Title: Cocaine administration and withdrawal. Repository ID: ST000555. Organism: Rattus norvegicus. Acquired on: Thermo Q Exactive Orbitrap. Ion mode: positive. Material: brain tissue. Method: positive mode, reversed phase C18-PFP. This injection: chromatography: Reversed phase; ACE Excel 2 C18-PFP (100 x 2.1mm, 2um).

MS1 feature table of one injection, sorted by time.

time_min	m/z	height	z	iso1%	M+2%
2.63	158.2	5.1e4	-	-	-
2.63	631.2	4.3e4	-	-	-
2.63	911.3	4.0e4	-	-	-
2.64	453.8	1.3e5	-	-	-
2.64	414.0	1.1e5	-	-	-
2.64	312.3	5.2e4	-	-	-
2.64	908.7	5.1e4	-	-	-
2.64	956.4	4.1e4	-	-	-
2.64	313.4	3.4e4	-	-	-
2.64	830.8	3.3e4	-	-	-
2.65	900.2	1.1e5	-	-	-
2.65	568.6	7.8e4	-	-	-
2.65	311.3	6.6e4	-	-	-
2.65	711.7	5.7e4	-	-	-
2.65	803.0	5.5e4	-	-	-
2.65	816.8	5.4e4	1	58	-
2.65	776.0	4.9e4	-	-	-
2.65	228.2	3.6e4	-	-	-
2.65	663.2	3.1e4	-	-	-
2.65	775.4	1.0e5	1	39	-
2.65	600.4	1.0e5	-	-	-
2.65	899.9	9.2e4	1	46	-
2.65	514.8	7.0e4	-	-	-
2.65	853.2	6.5e4	1	40	-
2.65	691.7	5.7e4	-	-	-
2.65	327.3	5.4e4	1	25	-
2.65	520.2	3.7e4	-	-	-
2.65	489.3	3.0e4	-	-	-
2.66	427.0	1.2e5	1	27	-
2.66	966.1	6.0e4	-	-	-
2.66	691.0	4.4e4	-	-	-
2.66	349.3	4.3e4	-	-	-
2.66	622.9	4.3e4	-	-	-
2.66	467.5	3.6e4	-	-	-
2.66	872.2	3.5e4	1	82	-
2.66	929.9	8.9e4	-	-	-
2.66	295.2	8.9e4	1	26	13
2.66	524.1	8.5e4	-	-	-
2.66	966.7	4.8e4	-	-	-
2.66	526.2	4.6e4	1	32	-
2.66	899.5	4.6e4	-	-	-
2.66	527.0	3.9e4	-	-	-
2.66	587.5	3.8e4	-	-	-
2.66	681.2	3.4e4	-	-	-
2.67	784.6	1.3e5	1	44	-
2.67	209.1	5.9e4	-	-	-
2.67	530.7	3.0e4	-	-	-
2.68	651.0	1.1e5	-	-	-
2.68	375.1	1.0e5	1	28	-
2.68	765.9	6.3e4	-	-	-
2.68	530.2	5.6e4	-	-	-
2.68	903.7	4.6e4	-	-	-
2.68	191.2	3.7e4	-	-	-
2.68	836.1	3.6e4	-	-	-
2.68	502.5	9.7e4	-	-	-
2.68	145.2	8.1e4	-	-	-
2.68	391.2	4.7e4	-	-	-
2.68	523.4	4.1e4	-	-	-
2.68	224.2	3.7e4	-	-	-
2.69	651.4	1.2e5	-	-	-
2.69	529.2	5.0e4	-	-	-
2.69	403.2	4.1e4	-	-	-
2.69	165.1	3.2e4	-	-	-
2.70	765.3	6.9e4	-	-	-
2.70	503.2	4.6e4	-	-	-
2.70	195.9	1.5e5	-	-	-
2.70	674.3	1.2e5	-	-	-
2.70	212.2	5.8e4	-	-	-
2.70	80.3	4.5e4	-	-	-
2.70	565.6	4.4e4	-	-	-
2.70	429.8	3.9e4	-	-	-
2.70	795.4	3.1e4	-	-	-
2.71	251.2	1.4e5	1	17	10
2.71	539.7	7.5e4	-	-	-
2.71	764.6	4.4e4	-	-	-
2.71	587.9	4.3e4	-	-	-
2.71	761.0	3.2e4	-	-	-
2.71	680.3	3.1e4	-	-	-
2.72	896.1	5.6e4	-	-	-
2.72	451.8	6.7e4	-	-	-
2.72	367.4	6.3e4	-	-	-
2.72	657.6	5.8e4	-	-	-
2.72	705.4	5.2e4	-	-	-
2.72	387.1	4.1e4	-	-	-
2.72	423.5	4.1e4	-	-	-
2.72	156.2	3.9e4	-	-	-
2.72	745.8	3.1e4	-	-	-
2.73	230.6	7.5e4	-	-	-
2.73	367.7	7.4e4	-	-	-
2.73	770.1	6.9e4	-	-	-
2.73	349.8	6.5e4	-	-	-
2.73	343.9	5.4e4	-	-	-
2.73	908.4	5.1e4	-	-	-
2.73	893.5	4.1e4	-	-	-
2.73	896.4	4.0e4	-	-	-
2.73	734.2	3.2e4	-	-	-
2.73	720.5	3.2e4	-	-	-
2.73	460.9	3.1e4	-	-	-
2.74	154.2	9.9e4	-	-	-
2.74	231.3	8.3e4	-	-	-
